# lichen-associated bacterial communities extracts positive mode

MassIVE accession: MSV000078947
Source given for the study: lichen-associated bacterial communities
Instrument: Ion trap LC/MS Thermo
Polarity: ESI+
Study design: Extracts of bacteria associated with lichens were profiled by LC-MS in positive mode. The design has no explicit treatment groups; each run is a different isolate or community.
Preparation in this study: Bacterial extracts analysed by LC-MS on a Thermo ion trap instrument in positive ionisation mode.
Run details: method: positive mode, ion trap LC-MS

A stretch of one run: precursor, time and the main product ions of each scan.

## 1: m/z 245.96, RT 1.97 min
mz <- c(228.97, 120.01, 216.33, 116.85, 235.74, 188.92, 211.15, 218.13, 236.76, 224.88, 109.85)
intensity <- c(1000, 255, 138, 65, 56, 55, 49, 49, 47, 46, 41)

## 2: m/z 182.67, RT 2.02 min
mz <- c(159.66, 141.87, 128.92, 158.54, 182.91, 177.45)
intensity <- c(1000, 269, 182, 103, 82, 48)

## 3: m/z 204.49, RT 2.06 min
mz <- c(176.80, 186.81, 185.95, 198.34, 193.43, 194.56, 163.13, 199.67, 93.68, 158.49, 164.20, 189.09, 132.87, 113.04, 131.91, 137.57, 121.01, 104.77, 150.95, 175.47, 169.73, 191.66, 159.13, 130.74)
intensity <- c(1000, 784, 636, 586, 495, 484, 466, 454, 439, 384, 330, 329, 291, 219, 192, 185, 124, 102, 99, 89, 75, 65, 57, 42)

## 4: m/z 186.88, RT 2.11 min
mz <- c(181.61, 163.77, 172.78, 128.87, 146.66, 163.00, 180.82, 114.77, 145.23, 154.77, 88.71, 142.87, 135.64, 131.02, 141.71, 168.75, 186.89, 158.92, 124.84, 176.67, 153.40)
intensity <- c(1000, 764, 719, 376, 334, 202, 177, 175, 125, 113, 106, 105, 80, 80, 75, 69, 69, 58, 58, 45, 41)

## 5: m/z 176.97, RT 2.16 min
mz <- c(158.92, 176.85, 135.00)
intensity <- c(1000, 841, 119)

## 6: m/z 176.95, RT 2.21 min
mz <- c(158.92, 176.73, 148.89, 164.97, 147.80, 158.19)
intensity <- c(1000, 822, 245, 148, 47, 46)

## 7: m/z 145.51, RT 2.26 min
mz <- c(134.62, 145.86, 143.09, 132.44, 133.33, 143.96, 116.88, 123.00, 135.65, 131.60, 91.13, 128.88)
intensity <- c(1000, 583, 435, 214, 159, 136, 110, 68, 58, 56, 53, 48)

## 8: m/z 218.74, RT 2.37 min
mz <- c(218.65, 203.06, 201.02, 212.34, 214.41, 217.14, 200.17, 183.06, 199.04, 190.64, 213.18, 176.98, 188.15, 195.73, 194.98)
intensity <- c(1000, 220, 107, 55, 53, 40, 24, 22, 18, 15, 14, 13, 13, 12, 10)

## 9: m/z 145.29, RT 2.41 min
mz <- c(127.87, 134.90, 133.38, 143.76, 119.96, 126.81, 106.02, 91.71, 117.02, 134.13)
intensity <- c(1000, 677, 499, 288, 281, 271, 171, 124, 90, 46)

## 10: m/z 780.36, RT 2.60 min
mz <- c(664.37, 546.41, 662.45, 548.36, 722.22, 544.43, 606.30, 432.71, 720.41, 603.60)
intensity <- c(1000, 273, 211, 187, 183, 166, 154, 63, 61, 44)

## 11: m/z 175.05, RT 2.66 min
mz <- c(158.04, 156.89, 115.95, 59.96, 130.05, 132.13, 111.56, 118.80, 70.04, 114.04, 113.13, 139.68, 71.93, 134.03, 112.17, 133.06)
intensity <- c(1000, 863, 625, 454, 294, 105, 105, 76, 66, 63, 57, 55, 52, 47, 46, 44)

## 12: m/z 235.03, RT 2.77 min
mz <- c(216.91, 211.68, 179.11, 222.12, 192.50, 143.63, 123.23, 176.18, 203.07, 229.32, 159.09, 198.84, 215.03, 206.85, 151.86, 144.79, 205.84, 215.74, 163.14, 189.93, 234.83)
intensity <- c(1000, 947, 605, 459, 221, 218, 165, 129, 120, 106, 102, 101, 99, 97, 87, 84, 83, 76, 64, 53, 42)

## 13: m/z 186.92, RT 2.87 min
mz <- c(181.64, 163.74, 129.96, 128.88, 172.75, 153.65, 142.40, 168.73, 146.67, 114.53, 83.92, 127.92, 131.50, 178.27, 186.97, 135.91, 170.31, 159.11, 155.10, 126.94, 135.03, 99.94, 107.97, 140.97, 93.01, 157.50)
intensity <- c(1000, 774, 503, 379, 327, 254, 254, 167, 163, 148, 128, 102, 84, 81, 80, 79, 76, 76, 75, 66, 65, 62, 61, 58, 57, 43)

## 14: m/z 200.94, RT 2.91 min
mz <- c(128.81, 182.89, 146.84, 110.89, 127.96)
intensity <- c(1000, 291, 204, 124, 63)

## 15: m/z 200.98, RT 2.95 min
mz <- c(128.75, 182.88, 146.77, 110.91, 100.90)
intensity <- c(1000, 253, 224, 183, 66)

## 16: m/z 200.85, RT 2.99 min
mz <- c(128.77, 182.87, 110.87, 146.76, 127.72)
intensity <- c(1000, 344, 159, 132, 40)

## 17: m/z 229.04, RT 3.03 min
mz <- c(210.85, 146.77, 128.86, 193.05, 140.93, 110.95, 127.98)
intensity <- c(1000, 594, 449, 152, 143, 61, 43)

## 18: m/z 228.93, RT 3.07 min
mz <- c(211.01, 146.80, 128.81, 210.35, 192.99, 140.79, 208.76, 110.66, 145.80, 100.96, 127.92, 82.93)
intensity <- c(1000, 817, 627, 252, 185, 182, 75, 58, 58, 54, 52, 41)

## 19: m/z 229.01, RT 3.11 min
mz <- c(146.82, 210.99, 128.82, 210.36, 192.86, 140.80, 110.89, 100.79, 144.82, 128.10)
intensity <- c(1000, 906, 572, 331, 185, 174, 94, 67, 57, 47)

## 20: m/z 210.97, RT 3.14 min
mz <- c(192.95, 183.03, 70.08, 127.02, 85.90, 194.16, 174.99, 154.82, 146.84, 137.97, 70.86, 110.76, 140.87, 69.39, 168.98, 182.04, 100.12, 192.26, 128.66)
intensity <- c(1000, 805, 269, 253, 238, 219, 167, 125, 116, 97, 93, 92, 88, 74, 69, 59, 49, 43, 41)

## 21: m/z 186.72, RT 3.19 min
mz <- c(163.74, 181.58, 128.93, 172.80, 146.68, 169.03, 114.71, 135.68, 142.88, 154.89, 172.08, 159.11, 153.02, 99.94, 160.05, 169.87, 153.85, 56.74, 171.23, 145.05, 180.14, 167.96, 165.45, 145.92, 88.96, 140.99)
intensity <- c(1000, 695, 570, 484, 352, 210, 184, 169, 163, 159, 148, 147, 121, 114, 105, 89, 83, 77, 77, 73, 67, 67, 64, 51, 49, 45)

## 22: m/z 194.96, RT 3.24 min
mz <- c(167.02, 149.86, 177.93, 138.08, 122.01, 88.81, 165.92, 176.61, 109.87, 184.77, 134.91, 152.85, 95.07, 170.59, 195.32)
intensity <- c(1000, 829, 689, 606, 173, 72, 69, 63, 60, 53, 45, 43, 41, 41, 40)

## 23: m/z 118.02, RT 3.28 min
mz <- c(59.01, 57.87, 100.43, 70.10, 101.66)
intensity <- c(1000, 670, 473, 440, 49)

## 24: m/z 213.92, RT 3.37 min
mz <- c(157.77, 197.04, 155.04, 153.95, 140.81)
intensity <- c(1000, 454, 439, 121, 118)

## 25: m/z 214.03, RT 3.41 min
mz <- c(197.02, 157.77, 155.02, 153.99, 140.83, 171.95, 179.89)
intensity <- c(1000, 822, 742, 313, 114, 83, 76)

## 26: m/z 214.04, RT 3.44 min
mz <- c(197.03, 157.83, 155.08, 154.32, 180.19, 156.88, 140.66, 171.96)
intensity <- c(1000, 767, 727, 287, 84, 72, 70, 68)

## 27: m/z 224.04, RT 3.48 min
mz <- c(164.84, 120.67, 92.95, 221.12, 213.70, 195.02)
intensity <- c(1000, 301, 230, 103, 67, 55)

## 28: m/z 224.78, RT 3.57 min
mz <- c(164.85, 206.97, 120.95, 161.27, 224.69, 165.87, 196.11, 162.69, 183.19, 197.08, 210.06, 214.56, 141.02, 213.50, 191.98, 201.77, 170.78, 91.47, 195.17, 203.30, 179.39, 169.05, 181.05)
intensity <- c(1000, 220, 214, 162, 120, 118, 105, 100, 99, 94, 85, 83, 80, 76, 64, 62, 61, 60, 60, 57, 52, 48, 45)

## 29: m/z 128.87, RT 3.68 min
mz <- c(110.86, 100.98, 128.84, 83.95, 43.99, 82.03, 88.88)
intensity <- c(1000, 178, 83, 79, 64, 64, 42)

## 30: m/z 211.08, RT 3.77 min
mz <- c(192.99, 183.08, 70.02, 191.92, 140.80, 154.92, 71.00, 194.17, 165.35, 175.12, 135.22, 126.91, 110.84, 130.85, 128.87)
intensity <- c(1000, 384, 217, 136, 83, 72, 70, 67, 61, 52, 49, 49, 49, 43, 41)

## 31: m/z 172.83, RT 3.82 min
mz <- c(128.83, 146.68, 142.71, 144.69, 148.85, 130.78, 126.75, 167.62, 145.99, 172.58, 158.84, 149.78, 159.72, 148.02, 169.75, 154.82, 141.88, 90.00, 128.14, 114.81, 113.99, 140.70, 166.76, 89.25)
intensity <- c(1000, 879, 615, 296, 249, 175, 156, 143, 141, 127, 115, 113, 108, 101, 92, 90, 89, 86, 82, 80, 79, 48, 48, 42)

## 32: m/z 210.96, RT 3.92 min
mz <- c(192.94, 183.01, 69.99, 175.11, 85.92, 128.87, 126.92, 71.03, 194.04, 154.97, 165.01, 140.97, 166.07, 180.96, 147.11)
intensity <- c(1000, 512, 159, 117, 98, 94, 91, 85, 80, 73, 64, 63, 54, 49, 43)

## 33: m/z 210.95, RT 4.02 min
mz <- c(192.99, 183.01, 126.96, 146.98, 85.79, 69.90, 174.87, 140.98, 111.00, 81.09, 164.81)
intensity <- c(1000, 438, 233, 142, 138, 135, 74, 69, 62, 58, 47)

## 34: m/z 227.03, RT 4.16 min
mz <- c(209.06, 199.02, 85.93, 226.66, 100.06, 181.07, 191.08, 206.71, 174.92, 170.97, 184.83)
intensity <- c(1000, 138, 130, 99, 88, 77, 66, 55, 54, 50, 45)

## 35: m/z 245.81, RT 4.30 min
mz <- c(228.89, 217.19, 226.76, 170.97, 146.98, 119.53, 161.30, 146.10, 222.78, 159.67, 210.34, 189.01, 227.66, 220.34, 240.36, 230.90, 115.93, 187.07)
intensity <- c(1000, 175, 153, 104, 102, 87, 83, 71, 69, 69, 64, 64, 57, 55, 48, 48, 42, 41)

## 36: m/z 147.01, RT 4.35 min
mz <- c(128.79, 146.72, 129.75, 91.06, 135.59, 105.17, 127.67, 117.88)
intensity <- c(1000, 231, 118, 88, 69, 61, 50, 47)

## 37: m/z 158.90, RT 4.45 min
mz <- c(124.70, 128.89, 106.74, 146.66, 140.74, 130.87, 114.83, 96.80, 88.82, 135.56, 101.97, 153.54, 78.94, 158.86, 147.62, 116.96, 142.94)
intensity <- c(1000, 518, 416, 367, 263, 207, 156, 155, 133, 69, 64, 64, 62, 56, 53, 46, 40)

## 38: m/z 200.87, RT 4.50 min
mz <- c(128.80, 182.94, 146.73, 110.90)
intensity <- c(1000, 271, 169, 167)

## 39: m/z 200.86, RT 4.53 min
mz <- c(128.77, 182.90, 146.77, 110.90)
intensity <- c(1000, 245, 145, 141)

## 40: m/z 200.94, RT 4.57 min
mz <- c(128.82, 146.77, 182.89, 110.91, 127.91, 100.90)
intensity <- c(1000, 289, 209, 172, 52, 48)
